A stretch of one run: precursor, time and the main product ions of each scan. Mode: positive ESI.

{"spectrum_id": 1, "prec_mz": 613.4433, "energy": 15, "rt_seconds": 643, "peak_list": [[88.9828,232],[149.1003,488],[149.1312,464],[231.1423,472],[291.2286,288],[312.2980,228],[312.3075,396],[364.3221,336],[427.3235,304],[441.3506,1000],[441.9297,336],[442.3276,496],[478.6837,264],[553.3945,659]]}

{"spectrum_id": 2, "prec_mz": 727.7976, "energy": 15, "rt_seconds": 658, "peak_list": [[126.0692,258],[498.1216,278],[619.9725,420],[634.9796,334],[661.8675,359],[679.1766,283],[682.3640,491],[685.0387,349],[690.3896,354],[705.4207,1000],[705.4446,974],[705.7666,349],[706.0931,283],[708.4445,268]]}

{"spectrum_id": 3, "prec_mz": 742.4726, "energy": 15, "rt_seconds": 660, "peak_list": [[286.1821,109],[336.7607,102],[600.5099,124],[603.5333,1000],[603.5443,223],[604.5374,486],[661.3907,145],[715.1050,190],[715.4478,195],[720.1038,107],[720.4400,253],[720.7786,183],[728.4327,107],[737.4753,96]]}

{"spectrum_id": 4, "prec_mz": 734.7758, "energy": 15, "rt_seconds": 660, "peak_list": [[87.0437,175],[89.0558,122],[113.0623,275],[140.0695,175],[573.3386,134],[623.9350,137],[669.5202,125],[689.6431,193],[707.4738,228],[714.7659,306],[715.1223,168],[715.4560,646],[723.7867,134],[734.7765,1000]]}

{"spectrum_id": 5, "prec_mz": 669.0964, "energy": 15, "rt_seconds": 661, "peak_list": [[89.0590,483],[293.0388,389],[408.2806,317],[429.7086,317],[457.3150,339],[465.2797,444],[519.5328,395],[536.0869,322],[590.5392,389],[617.3393,344],[641.4026,1000],[641.7341,551],[657.3581,328],[669.1040,639]]}

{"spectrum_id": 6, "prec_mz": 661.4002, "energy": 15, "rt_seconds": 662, "peak_list": [[383.9369,53],[592.0811,41],[599.9691,39],[605.5817,35],[612.7016,41],[617.1628,54],[618.6973,38],[641.4000,207],[641.7267,148],[641.7365,76],[642.0643,100],[642.5443,46],[657.3433,38],[661.3959,1000]]}

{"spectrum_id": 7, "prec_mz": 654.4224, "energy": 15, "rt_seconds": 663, "peak_list": [[89.0584,386],[144.0820,314],[333.1843,302],[352.9781,282],[465.2635,308],[471.7511,339],[569.3185,386],[626.7334,294],[627.0536,1000],[627.0664,321],[627.7294,381],[632.0552,819],[632.3864,982],[632.7115,571]]}

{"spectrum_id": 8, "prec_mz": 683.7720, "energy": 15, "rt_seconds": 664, "peak_list": [[379.0152,258],[441.3263,378],[579.6444,300],[617.5079,804],[617.5195,467],[618.5193,1000],[623.7166,666],[633.0355,240],[640.9265,378],[656.0662,706],[656.0834,417],[657.0781,360],[661.1053,312],[662.4073,576]]}

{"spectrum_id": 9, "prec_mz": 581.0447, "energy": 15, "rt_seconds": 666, "peak_list": [[89.0603,1000],[99.0819,276],[133.0879,442],[177.1108,424],[327.0353,206],[333.1920,447],[377.2149,671],[417.7458,206],[479.7958,201],[487.3263,203],[501.3380,299],[506.6694,227],[509.4034,206],[561.3085,230]]}

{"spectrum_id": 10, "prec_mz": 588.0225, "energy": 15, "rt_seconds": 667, "peak_list": [[89.0592,79],[221.1412,54],[419.2250,55],[454.0576,48],[455.3332,58],[509.8441,52],[512.5969,49],[550.6564,49],[557.3956,67],[568.0260,288],[568.3618,182],[569.0203,58],[569.0335,59],[588.0195,1000]]}

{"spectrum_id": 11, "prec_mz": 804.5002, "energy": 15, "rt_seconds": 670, "peak_list": [[184.0748,11],[623.4998,13],[624.5025,7],[730.9646,6],[747.4987,8],[774.4883,5],[774.5019,7],[780.0111,8],[795.0311,5],[804.4995,1000]]}

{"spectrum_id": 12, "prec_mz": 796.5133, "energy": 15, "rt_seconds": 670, "peak_list": [[184.0737,47],[218.7960,7],[634.0499,7],[733.9096,6],[737.4603,14],[753.4901,14],[753.9850,8],[760.4764,9],[760.9824,10],[761.4725,14],[761.9761,21],[762.4689,10],[764.4656,6],[796.5143,1000]]}

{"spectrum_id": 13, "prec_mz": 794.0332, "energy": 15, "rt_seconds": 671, "peak_list": [[184.0759,132],[651.5316,129],[653.4796,123],[737.4577,124],[752.4783,224],[752.4919,423],[752.9866,226],[753.0038,266],[760.4723,1000],[760.9688,234],[760.9930,239],[761.4750,667],[794.0232,489],[794.0355,675]]}

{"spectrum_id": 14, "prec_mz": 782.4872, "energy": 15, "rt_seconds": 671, "peak_list": [[86.0958,18],[125.0002,17],[146.9841,11],[184.0739,264],[472.7882,8],[598.4865,14],[604.0226,8],[646.0388,9],[747.9472,15],[748.9568,17],[752.4865,10],[782.4872,1000]]}

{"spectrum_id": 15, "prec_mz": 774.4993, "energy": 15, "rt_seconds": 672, "peak_list": [[120.9704,22],[184.0726,100],[185.0785,23],[440.3484,21],[651.4088,22],[708.9687,24],[731.4639,22],[731.4803,17],[738.9586,30],[738.9828,21],[739.4613,48],[739.9669,19],[756.5461,28],[774.5037,1000]]}

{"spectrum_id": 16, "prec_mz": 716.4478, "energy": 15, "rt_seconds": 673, "peak_list": [[283.9046,5],[536.2469,6],[716.4487,1000]]}

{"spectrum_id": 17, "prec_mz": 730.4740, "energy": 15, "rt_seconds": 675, "peak_list": [[184.0737,142],[185.0768,51],[463.0047,57],[595.8422,74],[664.4265,69],[664.4401,47],[686.9481,63],[686.9623,73],[687.9543,75],[695.4222,100],[695.4401,103],[695.9387,103],[699.4289,90],[730.4752,1000]]}

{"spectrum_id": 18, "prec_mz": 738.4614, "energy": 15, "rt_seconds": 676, "peak_list": [[119.0848,100],[157.1019,83],[221.0860,115],[599.5018,283],[642.4288,76],[663.7649,81],[664.9302,191],[664.9471,159],[667.8712,128],[672.4111,106],[696.4957,181],[703.4066,177],[708.4514,91],[738.4551,1000]]}

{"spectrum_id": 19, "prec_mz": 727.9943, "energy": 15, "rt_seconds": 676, "peak_list": [[403.2340,362],[430.8581,396],[478.0743,405],[479.7476,405],[494.2623,362],[608.0417,405],[643.9142,354],[665.4465,1000],[686.4510,689],[687.4532,802],[694.4322,569],[694.4508,381],[694.9308,454],[694.9458,443]]}

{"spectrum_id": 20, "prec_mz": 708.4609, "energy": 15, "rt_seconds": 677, "peak_list": [[135.1189,69],[439.2083,89],[495.2635,188],[552.3394,100],[575.3864,79],[593.2856,72],[607.3807,103],[620.4053,132],[642.4339,72],[653.7349,90],[672.9230,85],[673.4108,114],[673.4274,114],[708.4620,1000]]}

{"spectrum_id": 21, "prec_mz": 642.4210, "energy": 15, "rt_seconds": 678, "peak_list": [[53.0409,7],[235.2796,8],[322.1101,6],[424.5208,8],[473.9190,8],[543.5121,13],[571.5001,8],[579.3682,11],[581.0359,9],[602.7695,8],[604.6515,8],[620.6036,12],[636.6325,7],[642.4212,1000]]}

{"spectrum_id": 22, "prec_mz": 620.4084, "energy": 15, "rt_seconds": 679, "peak_list": [[262.2525,45],[263.2547,11],[264.2557,7],[419.4281,6],[602.5853,6],[620.4086,1000]]}

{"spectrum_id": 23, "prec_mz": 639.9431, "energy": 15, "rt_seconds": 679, "peak_list": [[123.1161,459],[131.0700,522],[177.1098,478],[188.1040,360],[341.2967,604],[377.2114,487],[421.2438,407],[598.3969,1000],[598.8947,676],[599.3899,916],[606.8839,640],[607.3478,369],[617.7429,369],[632.4307,549]]}

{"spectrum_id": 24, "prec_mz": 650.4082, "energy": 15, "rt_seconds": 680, "peak_list": [[67.0560,203],[202.1632,155],[301.2064,151],[351.2032,168],[379.2170,185],[481.2754,125],[491.4580,164],[521.2877,129],[582.2599,108],[583.3300,177],[607.5805,138],[620.4003,155],[645.7015,112],[650.4101,1000]]}

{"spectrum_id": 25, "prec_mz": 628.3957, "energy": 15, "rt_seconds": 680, "peak_list": [[149.1001,105],[368.2133,96],[393.2170,112],[423.2460,102],[428.2867,124],[482.9964,109],[489.2943,112],[541.5453,105],[565.3584,164],[592.4968,96],[598.3956,136],[598.8772,195],[602.3170,115],[628.3997,1000]]}

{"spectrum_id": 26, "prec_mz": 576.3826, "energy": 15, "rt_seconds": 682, "peak_list": [[119.0712,17],[185.0797,23],[236.2387,17],[264.2650,110],[265.2700,26],[282.2826,23],[418.4904,32],[418.8616,19],[481.4822,24],[483.2416,21],[490.6827,22],[520.1061,21],[563.2000,18],[576.3816,1000]]}

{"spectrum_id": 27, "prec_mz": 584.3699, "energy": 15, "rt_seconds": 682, "peak_list": [[121.1060,110],[135.1192,92],[158.1940,74],[230.1036,128],[262.2514,92],[276.7627,84],[287.9847,71],[327.2917,87],[371.8877,105],[407.0833,74],[505.3291,77],[518.3370,79],[554.3630,194],[584.3682,1000]]}

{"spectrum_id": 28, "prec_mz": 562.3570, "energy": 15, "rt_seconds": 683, "peak_list": [[147.0024,258],[289.0956,167],[303.9373,187],[313.1118,233],[316.1668,172],[404.3430,152],[464.5305,334],[471.9623,238],[496.4562,197],[508.5405,253],[510.7210,223],[521.4555,152],[562.3524,1000],[562.3622,341]]}

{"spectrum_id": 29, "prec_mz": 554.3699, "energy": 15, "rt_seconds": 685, "peak_list": [[147.1163,214],[159.1135,164],[199.1339,333],[268.9957,138],[283.0499,88],[299.1970,151],[357.0722,126],[384.8408,164],[421.2672,233],[501.7628,251],[534.9399,226],[554.3653,1000]]}

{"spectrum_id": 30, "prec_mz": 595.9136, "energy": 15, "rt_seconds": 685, "peak_list": [[79.0552,195],[123.1629,127],[151.0753,127],[236.2345,127],[253.2719,131],[264.2671,1000],[265.2679,344],[265.2753,307],[266.2735,287],[327.2048,170],[337.2726,195],[485.2133,166],[521.3424,170],[577.5721,263]]}

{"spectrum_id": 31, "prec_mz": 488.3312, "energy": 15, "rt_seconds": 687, "peak_list": [[119.0594,745],[166.0488,412],[197.9839,1000],[327.2493,1000],[352.3878,274],[433.0316,333],[465.2910,294],[469.5091,843],[488.3288,560],[488.3370,814]]}

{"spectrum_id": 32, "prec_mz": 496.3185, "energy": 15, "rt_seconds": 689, "peak_list": [[150.9854,532],[214.0840,1000],[251.1842,340],[258.8079,444],[378.7946,681],[412.8686,596],[439.2087,660],[455.3062,489]]}

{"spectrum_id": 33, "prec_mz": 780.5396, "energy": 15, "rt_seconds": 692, "peak_list": [[95.0873,65],[146.9846,110],[184.0733,1000],[185.0774,188],[185.0877,72],[597.4797,112],[597.4966,93],[600.8635,95],[721.4674,116],[721.4814,132],[722.4880,78],[723.4707,76],[723.4931,110],[772.8835,95]]}

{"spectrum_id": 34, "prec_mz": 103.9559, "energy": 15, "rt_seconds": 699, "peak_list": [[55.3296,1000],[70.6008,882],[87.0573,824],[95.5491,1000]]}

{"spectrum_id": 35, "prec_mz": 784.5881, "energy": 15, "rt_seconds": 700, "peak_list": [[86.0962,113],[125.0010,40],[176.9900,54],[184.0744,1000],[185.0768,37],[187.8223,43],[320.2735,39],[462.2850,43],[645.4901,88],[784.5837,100]]}

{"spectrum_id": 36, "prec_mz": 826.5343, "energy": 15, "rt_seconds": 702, "peak_list": [[125.0003,92],[146.9842,84],[184.0756,237],[267.1971,77],[612.6888,75],[621.4872,78],[643.4670,1000],[644.4715,375],[742.3096,106],[767.4626,352],[768.4470,118],[768.4642,170],[801.5188,80],[826.5329,946]]}

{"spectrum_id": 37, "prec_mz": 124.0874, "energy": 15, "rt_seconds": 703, "peak_list": [[82.2267,451],[83.0598,1000],[124.0869,902]]}

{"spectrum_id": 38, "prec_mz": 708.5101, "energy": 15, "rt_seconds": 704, "peak_list": [[327.0774,117],[383.1400,250],[439.2014,428],[440.2037,114],[495.2641,1000],[496.2682,341],[497.2710,64],[551.3273,561],[552.3290,208],[607.3892,461],[608.3933,243],[663.4532,497],[664.4564,381],[708.5103,77]]}

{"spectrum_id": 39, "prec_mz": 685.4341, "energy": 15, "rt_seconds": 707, "peak_list": [[339.2923,5],[443.6826,8],[506.9114,5],[577.3121,6],[629.6800,8],[650.4390,6],[666.2037,10],[685.4329,1000]]}

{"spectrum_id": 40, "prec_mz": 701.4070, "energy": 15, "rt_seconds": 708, "peak_list": [[184.0717,21],[287.2502,22],[374.9430,19],[412.2367,19],[439.1986,46],[517.3827,21],[628.0222,19],[635.4821,48],[646.9406,23],[663.4544,86],[687.1772,26],[697.4817,31],[697.6855,26],[701.4033,1000]]}

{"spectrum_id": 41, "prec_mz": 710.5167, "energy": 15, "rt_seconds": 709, "peak_list": [[384.1453,234],[439.2010,216],[440.2057,294],[495.2659,384],[496.2680,1000],[497.2747,275],[551.3280,220],[552.3270,369],[552.3383,219],[553.3301,198],[608.3917,518],[609.3990,292],[664.4559,850],[665.4594,369]]}

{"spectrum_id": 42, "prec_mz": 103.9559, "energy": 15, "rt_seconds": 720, "peak_list": [[67.8503,1000]]}

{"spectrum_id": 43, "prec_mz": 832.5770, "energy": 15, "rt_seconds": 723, "peak_list": [[86.0972,61],[124.9973,64],[184.0737,1000],[185.0762,132],[627.5353,49],[649.5111,298],[649.5251,132],[650.5117,50],[650.5249,87],[651.5281,97],[773.5036,235],[774.5089,92],[830.5672,56],[832.5732,592]]}

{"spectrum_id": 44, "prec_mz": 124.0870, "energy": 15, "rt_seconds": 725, "peak_list": [[123.0891,359],[124.0871,808],[124.0978,1000]]}

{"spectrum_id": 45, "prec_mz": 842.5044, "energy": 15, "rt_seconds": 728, "peak_list": [[184.0740,149],[237.1578,64],[507.7838,79],[583.9700,95],[659.4548,74],[661.4681,67],[764.0454,69],[768.4811,84],[783.4208,224],[783.4401,372],[784.4393,165],[785.4440,232],[832.5860,107],[842.5062,1000]]}

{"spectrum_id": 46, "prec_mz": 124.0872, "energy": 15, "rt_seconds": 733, "peak_list": [[109.4286,1000]]}

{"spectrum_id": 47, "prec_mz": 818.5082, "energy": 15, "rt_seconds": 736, "peak_list": [[86.0942,65],[125.0006,82],[184.0740,1000],[635.4424,166],[636.4614,59],[637.4730,58],[708.2893,59],[725.9458,105],[727.3771,89],[759.4352,443],[760.4343,165],[760.4584,48],[761.4363,162],[818.5071,539]]}

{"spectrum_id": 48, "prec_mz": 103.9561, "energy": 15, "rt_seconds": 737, "peak_list": [[77.0129,504],[88.6304,1000],[95.4991,612]]}

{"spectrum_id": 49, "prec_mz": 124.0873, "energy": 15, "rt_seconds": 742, "peak_list": [[107.0595,676],[107.0718,529],[124.0855,1000]]}

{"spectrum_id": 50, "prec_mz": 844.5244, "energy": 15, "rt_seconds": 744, "peak_list": [[184.0725,96],[382.7298,48],[619.4698,42],[661.4632,41],[716.9291,51],[785.4380,173],[785.4532,378],[785.4798,40],[786.4493,196],[786.4662,90],[787.4604,84],[816.7000,73],[817.6680,108],[844.5228,1000]]}

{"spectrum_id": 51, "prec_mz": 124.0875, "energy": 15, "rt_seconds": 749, "peak_list": [[83.2159,133],[83.5442,267],[88.1312,109],[124.0885,1000]]}

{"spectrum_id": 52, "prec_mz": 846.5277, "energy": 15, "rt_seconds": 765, "peak_list": [[478.3264,50],[573.4863,40],[661.4619,51],[662.4641,83],[663.4575,45],[785.4378,86],[786.4494,743],[786.4661,261],[787.4476,371],[787.4643,250],[788.4598,201],[789.4604,75],[844.5245,191],[846.5287,1000]]}

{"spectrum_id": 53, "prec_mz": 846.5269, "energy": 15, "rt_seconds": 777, "peak_list": [[316.7291,46],[624.5078,33],[662.4561,92],[662.4769,39],[664.4677,32],[785.4556,151],[786.4530,1000],[787.4249,94],[787.4588,450],[788.4512,147],[789.4658,55],[844.5075,74],[844.5319,86],[846.5276,892]]}

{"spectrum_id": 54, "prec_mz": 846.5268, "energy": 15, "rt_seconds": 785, "peak_list": [[662.4565,145],[662.4756,52],[663.4633,48],[778.5535,89],[785.4562,124],[786.4458,426],[786.4608,389],[787.4514,490],[787.4753,98],[788.4569,165],[789.4614,62],[789.4922,60],[844.5782,76],[846.5244,1000]]}

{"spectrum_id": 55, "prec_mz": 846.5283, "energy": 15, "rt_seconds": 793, "peak_list": [[595.4590,50],[662.4623,56],[778.5278,66],[778.5461,63],[785.4518,120],[786.4399,163],[786.4541,523],[787.4426,214],[787.4636,478],[788.4430,47],[788.4627,240],[789.4825,55],[844.5217,58],[846.5284,1000]]}

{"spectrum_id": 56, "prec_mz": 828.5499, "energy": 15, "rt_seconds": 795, "peak_list": [[146.9820,74],[623.5024,74],[624.5045,41],[625.5132,30],[645.4836,760],[646.4870,361],[647.4963,289],[648.5024,96],[769.4761,420],[770.4794,195],[771.4874,164],[772.4901,35],[828.5485,1000]]}

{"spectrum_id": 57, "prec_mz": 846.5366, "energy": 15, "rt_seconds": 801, "peak_list": [[86.0973,17],[662.4603,35],[663.4707,66],[664.4776,34],[778.5391,42],[785.4480,23],[786.4530,237],[787.4633,532],[788.4653,198],[788.4810,58],[789.4673,97],[790.4680,25],[844.5328,33],[846.5375,1000]]}

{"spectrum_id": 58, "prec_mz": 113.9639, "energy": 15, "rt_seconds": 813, "peak_list": [[55.1852,594],[58.0552,719],[61.1704,531],[64.3480,1000],[68.1820,651],[68.7467,875],[85.8653,438],[90.6751,750],[97.3793,906],[105.3453,594]]}

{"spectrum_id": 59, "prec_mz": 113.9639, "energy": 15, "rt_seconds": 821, "peak_list": [[53.8917,395],[54.0822,710],[60.9008,368],[67.9252,869],[70.9516,974],[71.0562,763],[78.0173,368],[85.9089,842],[87.0507,394],[88.8738,1000],[94.8764,465],[109.1178,631],[111.0164,524]]}

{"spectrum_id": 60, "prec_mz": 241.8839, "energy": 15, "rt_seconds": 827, "peak_list": [[81.0445,438],[114.9579,286],[128.0634,276],[139.8650,285],[145.8651,305],[151.9230,581],[153.9686,857],[156.8645,276],[156.8857,295],[156.9131,305],[165.8689,438],[172.8652,269],[190.0584,457],[212.1451,1000]]}

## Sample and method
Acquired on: Waters SYNAPT G2-S
